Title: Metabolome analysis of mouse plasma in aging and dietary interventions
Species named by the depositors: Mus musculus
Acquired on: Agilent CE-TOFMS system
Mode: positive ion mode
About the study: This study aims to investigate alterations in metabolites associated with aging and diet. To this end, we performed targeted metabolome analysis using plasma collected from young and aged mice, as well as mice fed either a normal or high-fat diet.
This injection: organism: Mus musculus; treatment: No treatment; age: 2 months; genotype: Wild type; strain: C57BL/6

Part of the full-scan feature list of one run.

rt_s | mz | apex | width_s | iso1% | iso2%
1233 | 66.296 | 6.8e3 | 5 | - | -
1233 | 487.366 | 2.8e3 | 6 | - | -
1234 | 311.254 | 4.7e3 | 37 | - | -
1234 | 84.962 | 4.0e3 | 39 | - | -
1234 | 101.009 | 3.0e3 | 28 | - | -
1234 | 137.032 | 2.5e3 | 85 | - | -
1235 | 116.996 | 5.7e3 | 60 | - | -
1235 | 162.990 | 4.4e3 | 3 | - | -
1235 | 135.028 | 3.6e3 | 36 | - | -
1235 | 87.081 | 2.7e3 | 34 | - | -
1235 | 64.975 | 2.7e3 | 13 | - | -
1235 | 164.984 | 2.3e3 | 17 | - | -
1236 | 93.052 | 3.9e3 | 33 | - | -
1236 | 66.230 | 8.0e3 | 4 | - | -
1238 | 66.277 | 7.3e3 | 4 | - | -
1239 | 55.037 | 1.0e4 | 9 | - | -
1240 | 67.361 | 2.5e3 | 7 | - | -
1240 | 66.658 | 4.3e3 | 5 | - | -
1240 | 311.260 | 4.3e3 | 7 | - | -
1241 | 165.014 | 2.3e3 | 4 | - | -
1241 | 385.290 | 2.2e3 | 5 | - | -
1242 | 66.907 | 3.6e3 | 9 | - | -
1242 | 162.990 | 3.9e3 | 7 | - | -
1243 | 64.020 | 2.8e3 | 25 | - | -
1244 | 66.181 | 1.2e4 | 6 | - | -
1245 | 93.052 | 4.0e3 | 7 | - | -
1245 | 66.841 | 3.7e3 | 7 | - | -
1245 | 68.068 | 2.7e3 | 9 | - | -
1246 | 107.072 | 3.3e3 | 3 | - | -
1246 | 67.021 | 3.2e3 | 9 | - | -
1246 | 66.230 | 7.9e3 | 5 | - | -
1246 | 67.413 | 2.4e3 | 6 | - | -
1248 | 251.073 | 2.9e3 | 49 | - | -
1248 | 64.985 | 2.7e3 | 5 | - | -
1249 | 66.371 | 6.1e3 | 7 | - | -
1250 | 55.037 | 1.0e4 | 9 | - | -
1250 | 66.451 | 5.3e3 | 7 | - | -
1251 | 107.069 | 4.0e3 | 5 | - | -
1252 | 68.022 | 4.2e3 | 7 | - | -
1252 | 203.078 | 2.8e3 | 78 | - | -
1252 | 183.211 | 2.4e3 | 53 | - | -
1253 | 66.620 | 4.6e3 | 8 | - | -
1254 | 66.592 | 4.5e3 | 4 | - | -
1254 | 107.072 | 3.7e3 | 5 | - | -
1254 | 182.038 | 2.9e3 | 27 | - | -
1254 | 165.009 | 2.9e3 | 3 | - | -
1254 | 297.245 | 2.6e3 | 33 | - | -
1254 | 162.990 | 4.1e3 | 3 | - | -
1254 | 135.028 | 3.5e3 | 43 | - | -
1254 | 297.238 | 2.7e3 | 8 | - | -
1255 | 87.077 | 2.3e3 | 4 | - | -
1258 | 64.016 | 2.7e3 | 10 | - | -
1258 | 267.234 | 2.3e3 | 45 | - | -
1260 | 66.390 | 6.0e3 | 5 | - | -
1260 | 135.023 | 3.2e3 | 5 | - | -
1260 | 101.009 | 2.6e3 | 17 | - | -
1260 | 66.964 | 3.1e3 | 3 | - | -
1261 | 129.033 | 9.7e3 | 48 | - | -
1262 | 83.149 | 2.6e3 | 14 | - | -
1262 | 65.855 | 1.1e4 | 6 | - | -
1262 | 116.986 | 4.0e3 | 5 | - | -
1262 | 93.050 | 3.8e3 | 31 | - | -
1262 | 385.297 | 2.3e3 | 9 | 30 | -
1263 | 64.020 | 2.4e3 | 4 | - | -
1263 | 60.082 | 2.3e3 | 245 | - | -
1264 | 66.648 | 4.3e3 | 6 | - | -
1264 | 66.578 | 4.8e3 | 4 | - | -
1264 | 162.995 | 3.7e3 | 9 | - | -
1264 | 165.008 | 2.7e3 | 16 | - | -
1264 | 87.080 | 2.6e3 | 19 | - | -
1265 | 97.171 | 5.3e3 | 177 | - | -
1266 | 66.182 | 1.2e4 | 10 | - | -
1266 | 68.998 | 5.7e3 | 25 | - | -
1266 | 66.747 | 3.7e3 | 5 | - | -
1267 | 311.260 | 4.3e3 | 12 | - | -
1267 | 67.181 | 3.1e3 | 5 | - | -
1267 | 67.204 | 3.1e3 | 9 | - | -
1267 | 51.106 | 2.5e3 | 41 | - | -
1268 | 64.016 | 2.5e3 | 4 | - | -
1268 | 67.436 | 2.3e3 | 4 | - | -
1269 | 101.012 | 2.3e3 | 13 | - | -
1270 | 97.202 | 2.6e3 | 9 | - | -
1270 | 297.238 | 2.9e3 | 13 | - | -
1270 | 67.408 | 2.3e3 | 9 | - | -
1271 | 162.990 | 4.0e3 | 9 | - | -
1271 | 67.021 | 3.2e3 | 4 | - | -
1272 | 66.672 | 4.2e3 | 4 | - | -
1272 | 297.245 | 2.7e3 | 11 | - | -
1273 | 66.851 | 3.5e3 | 7 | - | -
1274 | 66.286 | 7.2e3 | 5 | - | -
1274 | 65.902 | 1.1e4 | 11 | - | -
1274 | 311.254 | 4.5e3 | 6 | - | -
1276 | 55.037 | 1.0e4 | 5 | - | -
1276 | 64.020 | 2.8e3 | 9 | - | -
1276 | 67.360 | 2.6e3 | 7 | - | -
1277 | 182.038 | 2.9e3 | 21 | - | -
1278 | 197.229 | 2.4e3 | 181 | - | -
1279 | 67.503 | 2.3e3 | 6 | - | -
1280 | 68.022 | 3.9e3 | 6 | - | -
1281 | 165.015 | 2.5e3 | 5 | - | -
1281 | 67.475 | 2.2e3 | 5 | - | -
1282 | 129.029 | 9.4e3 | 3 | - | -
1282 | 83.149 | 2.4e3 | 5 | - | -
1283 | 137.032 | 2.4e3 | 87 | - | -
1284 | 162.990 | 3.7e3 | 11 | - | -
1284 | 165.008 | 2.8e3 | 39 | - | -
1284 | 297.239 | 2.6e3 | 9 | - | -
1285 | 66.343 | 6.5e3 | 8 | - | -
1285 | 311.254 | 4.7e3 | 12 | - | -
1285 | 135.024 | 3.5e3 | 5 | - | -
1286 | 66.964 | 3.3e3 | 9 | - | -
1288 | 67.313 | 2.6e3 | 6 | - | -
1288 | 413.323 | 3.7e3 | 115 | - | -
1288 | 183.215 | 2.3e3 | 7 | - | -
1290 | 64.017 | 3.0e3 | 16 | - | -
1290 | 66.488 | 5.3e3 | 5 | - | -
1290 | 107.072 | 3.6e3 | 45 | - | -
1290 | 67.474 | 2.4e3 | 5 | - | -
1291 | 267.228 | 2.2e3 | 11 | - | -
1292 | 93.050 | 3.5e3 | 6 | - | -
1292 | 67.209 | 3.0e3 | 6 | - | -
1292 | 66.860 | 3.5e3 | 5 | - | -
1292 | 182.032 | 2.8e3 | 7 | - | -
1293 | 183.210 | 2.2e3 | 7 | - | -
1294 | 67.181 | 3.1e3 | 5 | - | -
1294 | 385.290 | 2.4e3 | 6 | - | -
1294 | 66.427 | 5.5e3 | 4 | - | -
1294 | 51.106 | 2.2e3 | 31 | - | -
1295 | 297.245 | 2.6e3 | 20 | - | -
1296 | 129.029 | 9.3e3 | 6 | - | -
1296 | 67.238 | 2.8e3 | 5 | - | -
1296 | 267.234 | 2.6e3 | 19 | - | -
1296 | 64.021 | 2.6e3 | 9 | - | -
1297 | 87.080 | 2.5e3 | 19 | - | -
1298 | 116.996 | 5.2e3 | 9 | - | -
1298 | 129.032 | 8.9e3 | 3 | - | -
1298 | 101.012 | 2.6e3 | 5 | - | -
1300 | 125.039 | 2.8e3 | 47 | - | -
1301 | 201.112 | 2.3e3 | 6 | - | -
1302 | 66.531 | 5.0e3 | 5 | - | -
1302 | 311.254 | 4.6e3 | 6 | - | -
1302 | 97.202 | 3.7e3 | 3 | - | -
1302 | 83.149 | 2.7e3 | 15 | - | -
1304 | 66.799 | 3.7e3 | 9 | - | -
1304 | 67.007 | 3.0e3 | 7 | - | -
1304 | 267.228 | 2.4e3 | 5 | - | -
1304 | 125.043 | 2.7e3 | 4 | - | -
1305 | 66.380 | 6.0e3 | 6 | - | -
1305 | 67.223 | 2.9e3 | 5 | - | -
1306 | 66.959 | 3.2e3 | 5 | - | -
1306 | 67.488 | 2.3e3 | 11 | - | -
1306 | 67.025 | 3.1e3 | 9 | - | -
1307 | 182.032 | 2.8e3 | 6 | - | -
1307 | 203.084 | 2.5e3 | 7 | - | -
1308 | 129.029 | 9.2e3 | 9 | - | -
1308 | 385.290 | 2.5e3 | 16 | - | -
1308 | 355.287 | 5.4e3 | 6 | - | -
1308 | 385.298 | 2.4e3 | 5 | - | -
1310 | 297.239 | 2.6e3 | 3 | - | -
1311 | 135.028 | 4.1e3 | 77 | - | -
1312 | 116.996 | 5.3e3 | 6 | - | -
1312 | 162.995 | 3.9e3 | 27 | - | -
1312 | 66.865 | 3.5e3 | 5 | - | -
1312 | 385.297 | 2.4e3 | 12 | - | -
1313 | 311.254 | 4.9e3 | 22 | - | -
1314 | 297.245 | 2.8e3 | 19 | - | -
1314 | 183.215 | 2.3e3 | 3 | - | -
1316 | 66.277 | 7.1e3 | 5 | - | -
1316 | 67.025 | 3.2e3 | 4 | - | -
1316 | 251.073 | 2.8e3 | 72 | - | -
1318 | 125.039 | 3.0e3 | 62 | - | -
1318 | 203.078 | 2.5e3 | 11 | - | -
1318 | 65.902 | 1.0e4 | 5 | - | -
1320 | 66.851 | 3.4e3 | 3 | - | -
1321 | 65.986 | 9.3e3 | 5 | - | -
1321 | 66.747 | 3.9e3 | 7 | - | -
1322 | 66.559 | 4.8e3 | 5 | - | -
1322 | 107.072 | 3.5e3 | 15 | - | -
1322 | 183.211 | 2.3e3 | 7 | - | -
1323 | 65.859 | 1.1e4 | 7 | - | -
1323 | 66.206 | 9.3e3 | 6 | - | -
1324 | 182.038 | 2.9e3 | 32 | - | -
1324 | 64.017 | 2.8e3 | 34 | - | -
1324 | 87.081 | 2.8e3 | 41 | - | -
1324 | 51.106 | 2.3e3 | 15 | - | -
1325 | 93.050 | 3.8e3 | 5 | - | -
1326 | 68.019 | 4.4e3 | 43 | - | -
1327 | 66.408 | 5.6e3 | 5 | - | -
1328 | 67.025 | 3.2e3 | 17 | - | -
1329 | 67.139 | 4.1e3 | 5 | - | -
1329 | 487.358 | 2.9e3 | 55 | - | -
1329 | 297.239 | 2.5e3 | 7 | - | -
1330 | 65.789 | 1.2e4 | 7 | - | -
1330 | 165.008 | 2.6e3 | 7 | - | -
1330 | 267.234 | 2.3e3 | 26 | - | -
1330 | 116.996 | 5.2e3 | 18 | - | -
1330 | 219.060 | 4.3e3 | 7 | - | -
1330 | 67.399 | 2.4e3 | 11 | - | -
1331 | 66.371 | 6.1e3 | 7 | - | -
1331 | 182.032 | 2.9e3 | 6 | - | -
1332 | 55.037 | 9.7e3 | 6 | - | -
1332 | 385.298 | 2.2e3 | 16 | - | -
1332 | 67.002 | 3.0e3 | 5 | - | -
1332 | 67.489 | 2.3e3 | 6 | - | -
1333 | 67.327 | 2.6e3 | 7 | - | -
1335 | 93.053 | 4.1e3 | 21 | - | -
1335 | 83.149 | 2.6e3 | 8 | - | -
1336 | 66.267 | 7.4e3 | 3 | - | -
1336 | 107.069 | 3.5e3 | 5 | - | -
1336 | 183.211 | 2.4e3 | 31 | - | -
1336 | 97.211 | 2.4e3 | 7 | - | -
1337 | 162.990 | 4.2e3 | 41 | - | -
1337 | 203.078 | 2.8e3 | 91 | - | -
1338 | 153.035 | 7.5e3 | 278 | - | -
1338 | 116.996 | 5.0e3 | 23 | - | -
1338 | 67.266 | 2.7e3 | 5 | - | -
1338 | 69.000 | 4.6e3 | 5 | - | -
1338 | 182.033 | 3.4e3 | 7 | - | -
1339 | 64.979 | 2.8e3 | 10 | - | -
1342 | 487.366 | 2.9e3 | 5 | - | -
1342 | 83.149 | 2.5e3 | 6 | - | -
1342 | 197.229 | 2.4e3 | 181 | - | -
1343 | 97.172 | 7.2e3 | 89 | - | -
1343 | 101.010 | 2.6e3 | 12 | - | -
1344 | 311.260 | 4.5e3 | 7 | - | -
1344 | 66.024 | 8.5e3 | 5 | - | -
1345 | 68.997 | 5.8e3 | 83 | - | -
1345 | 66.846 | 3.7e3 | 7 | - | -
1345 | 107.072 | 3.5e3 | 9 | - | -
1346 | 385.290 | 2.7e3 | 9 | - | -
1346 | 101.012 | 2.5e3 | 3 | - | -
1346 | 413.330 | 3.5e3 | 7 | 33 | -
1347 | 66.690 | 4.2e3 | 5 | - | -
1348 | 66.870 | 3.4e3 | 6 | - | -
1348 | 297.244 | 2.5e3 | 11 | - | -
1350 | 355.280 | 6.5e3 | 60 | - | -
1351 | 385.298 | 2.3e3 | 10 | - | -
1351 | 64.886 | 2.2e3 | 5 | - | -
1352 | 83.149 | 2.6e3 | 18 | - | -
1353 | 162.995 | 3.4e3 | 7 | - | -
1353 | 182.038 | 2.8e3 | 10 | - | -
1354 | 487.357 | 2.9e3 | 19 | - | -
1354 | 66.822 | 3.6e3 | 7 | - | -
1354 | 67.025 | 3.1e3 | 9 | - | -
1354 | 297.238 | 2.8e3 | 7 | - | -
1355 | 75.081 | 6.4e3 | 1643 | - | -
1356 | 66.785 | 3.8e3 | 4 | - | -
1356 | 55.037 | 1.0e4 | 3 | - | -
1358 | 66.413 | 5.7e3 | 5 | - | -
1358 | 51.105 | 2.4e3 | 10 | - | -
1358 | 97.220 | 2.2e3 | 5 | - | -
1358 | 68.022 | 4.1e3 | 35 | - | -
1359 | 66.587 | 4.6e3 | 7 | - | -
1359 | 67.162 | 3.6e3 | 7 | - | -
1359 | 67.351 | 2.4e3 | 7 | - | -
1360 | 66.267 | 7.5e3 | 9 | - | -
1360 | 413.330 | 3.4e3 | 3 | - | -
1361 | 153.031 | 6.6e3 | 5 | - | -
1361 | 116.986 | 4.4e3 | 7 | - | -
1362 | 101.009 | 2.5e3 | 31 | - | -
1363 | 93.051 | 3.8e3 | 16 | - | -
1364 | 68.076 | 2.9e3 | 7 | - | -
1364 | 487.365 | 2.6e3 | 4 | - | -
1365 | 67.304 | 2.6e3 | 5 | - | -
1365 | 223.107 | 2.4e3 | 4 | - | -
1366 | 162.990 | 4.4e3 | 7 | - | -
1366 | 67.167 | 3.5e3 | 7 | - | -
1366 | 64.984 | 2.7e3 | 7 | - | -
1366 | 183.210 | 2.4e3 | 24 | - | -
1367 | 251.080 | 2.5e3 | 9 | - | -
1368 | 65.977 | 9.0e3 | 6 | - | -
1368 | 116.996 | 5.2e3 | 21 | - | -
1368 | 165.008 | 2.7e3 | 31 | - | -
1369 | 66.936 | 3.2e3 | 6 | - | -
1369 | 125.043 | 2.3e3 | 4 | - | -
1370 | 487.357 | 3.0e3 | 5 | - | -
1370 | 97.202 | 2.4e3 | 3 | - | -
1373 | 67.228 | 2.8e3 | 5 | - | -
1374 | 311.260 | 4.1e3 | 7 | - | -
1374 | 385.290 | 2.5e3 | 15 | - | -
1374 | 67.323 | 2.6e3 | 5 | - | -
1375 | 66.959 | 3.3e3 | 6 | - | -
1376 | 66.347 | 6.3e3 | 5 | - | -
1378 | 107.072 | 4.5e3 | 39 | - | -
1378 | 83.149 | 2.5e3 | 12 | - | -
1378 | 67.195 | 3.0e3 | 4 | - | -
1378 | 297.238 | 2.8e3 | 12 | - | -
1380 | 66.024 | 9.0e3 | 11 | - | -
1380 | 67.559 | 2.2e3 | 7 | - | -
1382 | 65.996 | 9.1e3 | 8 | - | -
1382 | 68.998 | 5.7e3 | 81 | - | -
1382 | 87.081 | 2.8e3 | 54 | - | -
1384 | 162.995 | 3.9e3 | 10 | - | -
1384 | 101.012 | 2.3e3 | 9 | - | -
1385 | 297.245 | 2.7e3 | 27 | - | -
1386 | 311.254 | 4.6e3 | 23 | - | -
1388 | 66.695 | 4.4e3 | 7 | - | -
1388 | 93.050 | 3.7e3 | 15 | - | -
1388 | 165.008 | 2.7e3 | 17 | - | -
1389 | 155.031 | 1.2e4 | 1613 | - | -
1389 | 67.200 | 3.2e3 | 6 | - | -
1390 | 182.032 | 3.0e3 | 6 | - | -
1390 | 487.365 | 2.9e3 | 6 | - | -
1390 | 251.073 | 3.0e3 | 29 | - | -
1390 | 51.106 | 2.3e3 | 31 | - | -
1391 | 66.719 | 4.0e3 | 7 | - | -
1391 | 107.069 | 3.7e3 | 7 | - | -
1392 | 65.995 | 8.9e3 | 3 | - | -
1392 | 68.020 | 4.1e3 | 13 | - | -
1392 | 487.358 | 2.9e3 | 26 | - | -
1392 | 68.072 | 2.8e3 | 10 | - | -
1392 | 101.013 | 2.3e3 | 6 | - | -
1392 | 355.280 | 6.4e3 | 145 | - | -
1393 | 67.002 | 3.0e3 | 7 | - | -
1394 | 267.234 | 2.4e3 | 61 | - | -
1395 | 66.319 | 6.7e3 | 5 | - | -
1395 | 66.587 | 4.6e3 | 11 | - | -
1395 | 311.260 | 4.1e3 | 11 | - | -
1395 | 66.738 | 4.0e3 | 7 | - | -
1396 | 116.996 | 4.8e3 | 7 | - | -
1396 | 162.995 | 3.4e3 | 9 | - | -
1396 | 125.039 | 2.9e3 | 37 | - | -
1396 | 87.084 | 2.3e3 | 5 | - | -
1396 | 93.053 | 3.6e3 | 6 | - | -
1398 | 66.446 | 5.4e3 | 5 | - | -
1398 | 107.072 | 3.7e3 | 17 | - | -
1398 | 135.028 | 3.6e3 | 79 | - | -
1398 | 183.210 | 2.5e3 | 7 | - | -
1400 | 66.235 | 8.5e3 | 5 | - | -
1400 | 66.691 | 4.4e3 | 3 | - | -
1400 | 66.879 | 3.7e3 | 9 | - | -
1401 | 66.267 | 7.5e3 | 5 | - | -
1401 | 355.287 | 5.4e3 | 7 | - | -
1401 | 66.954 | 3.1e3 | 7 | - | -
1401 | 385.290 | 2.6e3 | 8 | - | -
1401 | 87.080 | 2.2e3 | 4 | - | -
1402 | 66.728 | 3.9e3 | 5 | - | -
1402 | 487.365 | 2.8e3 | 6 | - | -
1402 | 162.990 | 4.0e3 | 12 | - | -
1402 | 201.111 | 2.3e3 | 15 | - | -
1403 | 83.149 | 2.6e3 | 28 | - | -
1404 | 182.037 | 2.9e3 | 9 | - | -
1405 | 66.936 | 3.3e3 | 5 | - | -
1406 | 64.018 | 3.3e3 | 105 | - | -
1408 | 97.216 | 2.3e3 | 7 | - | -
1408 | 137.032 | 2.5e3 | 79 | - | -
1409 | 487.357 | 2.8e3 | 23 | - | -
1412 | 93.050 | 3.6e3 | 19 | - | -
1412 | 66.851 | 3.4e3 | 5 | - | -
1412 | 165.007 | 2.8e3 | 18 | - | -
1414 | 55.037 | 1.1e4 | 5 | - | -
1414 | 64.975 | 2.8e3 | 7 | - | -
1416 | 65.930 | 9.6e3 | 6 | - | -
1416 | 68.020 | 4.1e3 | 14 | - | -
1416 | 67.266 | 2.8e3 | 9 | - | -
1417 | 311.260 | 4.2e3 | 12 | - | -
1418 | 311.253 | 4.5e3 | 7 | - | -
1418 | 162.995 | 3.7e3 | 9 | - | -
1418 | 66.024 | 8.8e3 | 9 | - | -
1418 | 66.230 | 8.5e3 | 16 | - | -
1418 | 116.996 | 5.5e3 | 23 | - | -
1418 | 51.106 | 2.3e3 | 30 | - | -
1421 | 66.389 | 6.0e3 | 7 | - | -
1421 | 68.024 | 4.2e3 | 11 | - | -
1421 | 251.073 | 2.7e3 | 18 | - | -
1422 | 66.841 | 3.6e3 | 6 | - | -
1422 | 64.979 | 2.6e3 | 5 | - | -
1423 | 66.559 | 4.7e3 | 6 | - | -
1424 | 65.939 | 9.2e3 | 5 | - | -
1424 | 83.149 | 2.6e3 | 14 | - | -
1424 | 64.951 | 2.5e3 | 8 | - | -
1425 | 66.253 | 7.6e3 | 7 | - | -
1425 | 93.052 | 3.6e3 | 49 | - | -
1425 | 66.889 | 3.4e3 | 5 | - | -
1426 | 413.322 | 3.7e3 | 77 | - | -
1426 | 101.009 | 2.6e3 | 9 | - | -
1426 | 385.297 | 2.5e3 | 41 | - | -
1428 | 251.073 | 3.3e3 | 69 | - | -
1428 | 66.535 | 5.2e3 | 5 | - | -
1428 | 66.954 | 3.3e3 | 5 | - | -
1428 | 87.081 | 2.6e3 | 42 | - | -
1428 | 97.216 | 2.4e3 | 5 | - | -
1429 | 65.813 | 1.2e4 | 4 | - | -
1430 | 165.015 | 2.8e3 | 11 | - | -
1430 | 97.173 | 3.5e3 | 5 | - | -
1430 | 487.365 | 2.7e3 | 6 | - | -
1430 | 64.980 | 2.7e3 | 6 | - | -
1431 | 107.072 | 3.5e3 | 38 | - | -
1431 | 67.266 | 2.8e3 | 8 | - | -
1431 | 67.351 | 2.4e3 | 4 | - | -
1432 | 68.997 | 5.3e3 | 9 | - | -
1432 | 267.228 | 2.2e3 | 7 | - | -
1434 | 66.024 | 8.8e3 | 6 | - | -
1434 | 66.709 | 4.0e3 | 9 | - | -
1434 | 68.076 | 2.5e3 | 7 | - | -
1437 | 66.728 | 4.1e3 | 7 | - | -
1437 | 251.080 | 2.8e3 | 5 | - | -
1437 | 67.313 | 2.6e3 | 8 | - | -
1438 | 201.112 | 2.6e3 | 7 | - | -
1438 | 97.202 | 2.4e3 | 7 | - | -
